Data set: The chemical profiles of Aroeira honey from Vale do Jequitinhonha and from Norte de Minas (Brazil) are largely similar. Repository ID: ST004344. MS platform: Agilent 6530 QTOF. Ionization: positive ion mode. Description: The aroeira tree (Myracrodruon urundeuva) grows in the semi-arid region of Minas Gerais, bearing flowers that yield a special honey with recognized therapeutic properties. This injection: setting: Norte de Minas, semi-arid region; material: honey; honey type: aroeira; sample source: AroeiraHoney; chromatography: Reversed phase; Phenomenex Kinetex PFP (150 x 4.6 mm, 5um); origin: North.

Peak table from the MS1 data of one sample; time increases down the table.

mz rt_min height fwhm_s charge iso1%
441.295 11.56 1.3e3 6 - -
223.095 11.56 1.2e3 8 - -
295.112 11.56 1.1e3 7 - -
579.288 11.56 1.1e3 3 - -
270.121 11.56 1.1e3 5 - -
339.226 11.56 1.1e3 4 - -
309.199 11.56 1.1e3 6 - -
339.137 11.56 1.0e3 5 - -
505.207 11.57 2.1e3 6 1 46
282.111 11.57 2.0e3 5 - -
296.126 11.57 1.9e3 4 - -
309.121 11.57 1.9e3 6 - -
489.230 11.57 1.9e3 3 - -
213.076 11.57 1.7e3 6 - -
279.085 11.57 1.5e3 3 - -
253.139 11.57 1.1e3 8 - -
249.039 11.58 4.4e3 6 - -
300.157 11.58 3.3e3 5 - -
157.120 11.58 2.3e3 5 - -
647.227 11.58 1.4e3 4 - -
641.216 11.58 1.3e3 3 - -
411.177 11.58 1.3e3 5 - -
389.183 11.58 1.3e3 6 - -
481.109 11.58 1.2e3 4 - -
247.128 11.58 1.2e3 5 - -
353.299 11.58 1.1e3 25 - -
317.113 11.58 1.1e3 4 - -
143.104 11.58 1.1e3 3 - -
603.268 11.59 4.6e3 3 1 38
240.135 11.59 3.1e3 6 - -
387.190 11.59 3.0e3 6 - -
171.099 11.59 3.0e3 5 - -
609.260 11.59 2.8e3 3 1 62
389.112 11.59 2.5e3 5 - -
153.020 11.59 2.3e3 5 - -
459.127 11.59 2.2e3 4 - -
252.106 11.59 2.1e3 5 - -
231.051 11.59 1.6e3 6 - -
379.280 11.59 1.4e3 7 - -
194.069 11.59 1.3e3 3 - -
339.128 11.59 1.3e3 4 - -
284.054 11.59 1.2e3 5 - -
391.140 11.59 1.1e3 5 - -
469.084 11.59 1.1e3 4 - -
425.210 11.59 1.0e3 7 - -
693.313 11.59 1.0e3 3 - -
439.159 11.59 9.8e2 5 - -
185.115 11.59 2.9e3 11 - -
407.122 11.59 2.5e3 6 - -
453.111 11.59 2.1e3 4 - -
419.158 11.59 1.6e3 4 - -
179.141 11.59 1.5e3 17 - -
513.142 11.59 1.4e3 4 - -
355.169 11.59 1.4e3 4 - -
443.157 11.59 1.4e3 3 - -
336.113 11.59 1.3e3 7 - -
477.165 11.59 1.2e3 8 - -
382.144 11.59 9.9e2 11 - -
153.088 11.60 2.4e3 6 - -
212.087 11.60 2.3e3 7 - -
325.035 11.60 2.0e3 6 - -
330.174 11.60 1.4e3 14 - -
236.159 11.60 1.3e3 4 - -
111.087 11.60 1.2e3 7 - -
393.296 11.61 2.7e3 47 - -
137.057 11.61 2.5e3 5 - -
641.335 11.61 2.0e3 5 - -
167.104 11.61 1.8e3 2 - -
265.022 11.61 1.5e3 10 - -
353.305 11.61 1.4e3 3 - -
279.113 11.61 1.4e3 14 - -
236.163 11.61 1.3e3 6 - -
478.168 11.61 1.3e3 5 - -
316.952 11.61 1.1e3 5 - -
141.957 11.61 1.1e3 19 - -
241.119 11.62 4.1e3 4 - -
414.267 11.62 2.7e3 43 - -
330.121 11.62 2.3e3 4 - -
198.126 11.62 1.6e3 43 - -
271.116 11.62 1.5e3 6 - -
361.113 11.62 1.3e3 5 - -
179.067 11.62 1.3e3 4 - -
251.123 11.62 1.3e3 7 - -
321.119 11.62 1.2e3 7 - -
426.210 11.62 1.2e3 3 - -
313.172 11.62 1.1e3 4 - -
503.177 11.62 1.1e3 5 - -
149.056 11.63 3.0e3 9 - -
229.138 11.63 2.4e3 5 - -
277.097 11.63 1.7e3 6 - -
201.121 11.63 1.4e3 16 - -
253.104 11.63 1.2e3 11 - -
257.119 11.64 4.5e3 3 - -
297.108 11.64 3.4e3 2 - -
373.179 11.64 2.2e3 6 - -
322.106 11.64 1.6e3 3 - -
528.222 11.64 1.4e3 4 - -
253.143 11.64 1.3e3 4 - -
395.164 11.64 1.1e3 4 - -
190.083 11.65 1.3e3 5 - -
108.078 11.65 2.8e3 64 - -
135.114 11.65 2.3e3 5 - -
269.095 11.65 1.6e3 4 - -
181.053 11.65 1.5e3 8 - -
137.094 11.65 1.4e3 19 - -
365.102 11.65 1.4e3 6 - -
150.125 11.65 1.3e3 22 - -
255.090 11.65 1.3e3 4 - -
170.994 11.65 1.1e3 22 - -
261.098 11.66 3.3e3 6 - -
237.103 11.66 1.6e3 4 - -
385.148 11.66 1.2e3 11 - -
155.102 11.66 1.0e3 5 - -
383.187 11.66 1.0e3 6 - -
223.128 11.67 4.0e3 7 - -
195.092 11.67 2.8e3 4 - -
337.116 11.67 2.7e3 6 - -
224.137 11.67 1.3e3 6 - -
193.119 11.67 9.8e2 5 - -
227.123 11.68 3.7e3 6 - -
537.250 11.68 3.1e3 4 - -
191.102 11.68 2.9e3 5 - -
268.063 11.68 1.9e3 21 - -
158.056 11.68 1.5e3 6 - -
412.174 11.68 1.2e3 6 - -
213.041 11.68 1.0e3 7 - -
245.078 11.68 1.0e3 5 - -
217.078 11.69 2.0e3 4 - -
325.270 11.69 1.2e3 11 - -
194.116 11.69 1.0e3 6 - -
303.136 11.70 1.3e3 5 - -
240.136 11.70 1.3e3 7 - -
213.077 11.70 1.3e3 4 - -
216.123 11.70 1.1e3 6 - -
309.085 11.70 1.0e3 2 - -
229.142 11.70 9.8e2 4 - -
243.119 11.70 1.9e3 7 - -
179.139 11.70 1.7e3 6 - -
244.941 11.70 1.6e3 6 - -
280.152 11.70 1.3e3 4 - -
451.210 11.70 1.1e3 11 - -
414.195 11.70 1.1e3 3 - -
224.140 11.70 1.0e3 4 - -
406.216 11.71 2.8e3 5 - -
318.121 11.71 2.2e3 4 - -
286.140 11.71 2.2e3 5 - -
450.212 11.71 2.0e3 5 - -
441.800 11.71 1.4e3 32 - -
432.189 11.71 1.3e3 6 - -
249.043 11.71 1.3e3 5 - -
317.119 11.71 1.1e3 3 - -
433.184 11.71 1.0e3 3 - -
241.128 11.72 1.5e3 6 - -
383.126 11.72 1.3e3 5 - -
334.142 11.73 3.3e3 4 - -
395.198 11.73 1.2e3 7 - -
281.096 11.74 1.5e3 13 - -
455.182 11.75 2.1e3 14 - -
335.141 11.75 1.3e3 4 - -
632.259 11.75 1.2e3 10 - -
120.950 11.75 1.0e3 5 - -
188.069 11.75 9.8e2 12 - -
130.063 11.76 3.5e3 5 - -
410.148 11.76 3.1e3 4 1 37
307.109 11.76 2.1e3 6 - -
349.103 11.76 1.4e3 5 - -
255.118 11.76 1.3e3 10 - -
122.125 11.76 1.1e3 7 - -
287.145 11.76 1.1e3 10 - -
239.124 11.76 1.1e3 13 - -
352.099 11.76 1.4e3 15 - -
269.136 11.76 1.1e3 3 - -
223.095 11.76 1.1e3 4 - -
142.120 11.77 2.0e3 5 - -
450.206 11.77 1.7e3 10 - -
123.113 11.77 1.6e3 8 - -
331.171 11.77 1.6e3 11 - -
136.074 11.77 1.2e3 5 - -
279.119 11.77 1.1e3 4 - -
147.079 11.77 1.1e3 3 - -
393.204 11.77 1.0e3 5 - -
344.146 11.78 1.7e3 6 - -
158.058 11.78 1.7e3 4 - -
311.111 11.78 1.6e3 5 - -
323.137 11.78 1.6e3 4 - -
270.116 11.78 1.5e3 10 - -
271.113 11.78 1.4e3 7 - -
223.062 11.78 1.3e3 8 - -
299.157 11.78 1.0e3 8 - -
288.976 11.79 2.5e3 5 - -
129.100 11.79 2.5e3 37 - -
227.126 11.79 1.9e3 9 - -
331.110 11.79 1.8e3 4 - -
218.046 11.79 1.7e3 4 - -
272.999 11.79 1.1e3 4 - -
123.042 11.79 1.1e3 10 - -
335.150 11.79 1.0e3 2 - -
363.123 11.80 3.9e3 5 - -
107.047 11.80 3.9e3 5 - -
233.070 11.80 3.5e3 4 - -
